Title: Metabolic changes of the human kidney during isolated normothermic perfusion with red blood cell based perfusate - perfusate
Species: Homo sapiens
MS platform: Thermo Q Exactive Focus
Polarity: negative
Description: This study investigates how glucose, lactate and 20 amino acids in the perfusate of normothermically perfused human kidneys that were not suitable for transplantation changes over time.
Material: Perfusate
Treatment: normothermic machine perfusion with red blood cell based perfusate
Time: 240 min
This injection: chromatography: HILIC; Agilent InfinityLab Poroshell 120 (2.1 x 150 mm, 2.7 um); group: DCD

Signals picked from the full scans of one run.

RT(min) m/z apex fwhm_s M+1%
1.15 213.074 2.8e4 5 -
1.16 271.984 4.2e4 4 -
1.16 190.859 3.9e4 53 -
1.16 425.109 3.5e4 3 -
1.16 411.093 3.0e4 3 -
1.16 250.145 6.7e4 25 -
1.16 441.253 6.2e4 4 25
1.16 182.009 3.6e4 4 -
1.17 172.991 1.2e5 4 -
1.19 315.136 4.4e4 5 -
1.19 218.057 4.3e4 5 -
1.19 369.174 2.9e4 5 -
1.21 178.880 5.3e4 2 -
1.21 157.872 1.5e5 5 -
1.21 179.918 7.0e4 4 -
1.21 181.917 3.4e4 4 -
1.22 146.908 4.5e4 4 -
1.23 695.310 2.3e5 14 37
1.23 176.983 1.3e5 69 -
1.25 238.077 1.9e5 6 -
1.25 355.194 4.0e4 4 -
1.27 371.120 4.4e4 15 -
1.28 431.087 2.0e5 7 35
1.28 445.085 1.5e5 17 -
1.28 341.179 1.1e5 4 20
1.28 206.163 7.7e4 14 -
1.28 388.155 4.7e4 5 -
1.28 238.579 4.1e4 5 -
1.28 357.068 3.9e4 7 -
1.28 179.056 3.4e4 15 -
1.28 191.858 3.1e4 16 -
1.28 415.146 3.0e4 12 -
1.28 445.139 2.9e4 13 -
1.28 91.022 1.2e5 2 -
1.28 125.900 2.8e4 9 -
1.30 233.154 1.6e5 76 -
1.30 367.212 1.4e5 4 22
1.30 446.085 6.2e4 16 -
1.30 177.128 4.0e4 6 -
1.30 239.024 3.9e4 3 -
1.30 265.181 3.8e4 13 -
1.30 327.163 1.0e5 4 -
1.30 194.082 6.4e4 6 -
1.30 447.082 3.9e4 13 -
1.30 373.099 3.8e4 5 -
1.30 359.083 2.8e4 4 -
1.31 452.072 3.7e4 5 -
1.31 389.093 2.8e4 6 -
1.32 359.047 1.1e5 4 22
1.32 196.025 4.3e4 3 -
1.32 259.028 1.7e5 16 13
1.32 163.113 1.2e5 3 -
1.32 417.322 5.2e4 12 -
1.32 237.150 3.5e4 4 -
1.33 299.080 1.6e5 4 -
1.33 285.065 5.4e4 4 -
1.33 223.133 4.4e4 6 -
1.33 205.087 1.3e5 3 -
1.33 389.290 9.4e4 6 28
1.33 396.348 8.6e4 11 30
1.33 257.939 7.1e4 70 -
1.33 213.023 6.1e4 15 -
1.34 141.011 1.9e5 10 -
1.34 143.008 6.5e4 10 -
1.34 179.071 3.7e4 10 -
1.36 259.054 3.4e4 4 -
1.36 185.996 3.6e4 10 -
1.36 105.019 3.0e4 6 -
1.36 313.119 2.9e4 8 -
1.37 153.103 1.5e5 8 -
1.37 213.124 9.3e4 8 -
1.38 181.992 3.2e4 2 -
1.39 158.061 8.7e4 9 -
1.39 125.061 7.1e4 13 -
1.40 169.050 9.8e4 14 -
1.40 96.986 8.6e4 25 -
1.40 119.061 8.5e4 75 -
1.41 331.264 1.1e5 6 21
1.41 147.056 3.6e4 71 -
1.41 445.200 3.2e4 5 -
1.41 221.104 2.2e5 72 -
1.41 230.013 1.5e5 6 -
1.41 226.061 1.2e5 6 -
1.41 329.248 9.2e4 6 28
1.41 140.986 5.8e4 69 -
1.43 327.232 2.3e5 5 -
1.43 211.046 7.1e4 8 -
1.43 146.025 8.7e4 72 -
1.44 119.947 8.1e4 19 -
1.45 337.311 3.1e4 4 -
1.45 302.220 3.0e4 2 -
1.45 295.264 6.1e4 5 -
1.45 365.342 6.0e4 6 -
1.46 304.236 2.1e5 5 -
1.46 242.038 6.2e4 6 -
1.46 189.861 5.2e4 16 -
1.46 301.217 1.3e5 4 -
1.46 339.326 1.2e5 6 -
1.46 172.991 8.8e4 14 -
1.46 301.060 7.2e4 6 -
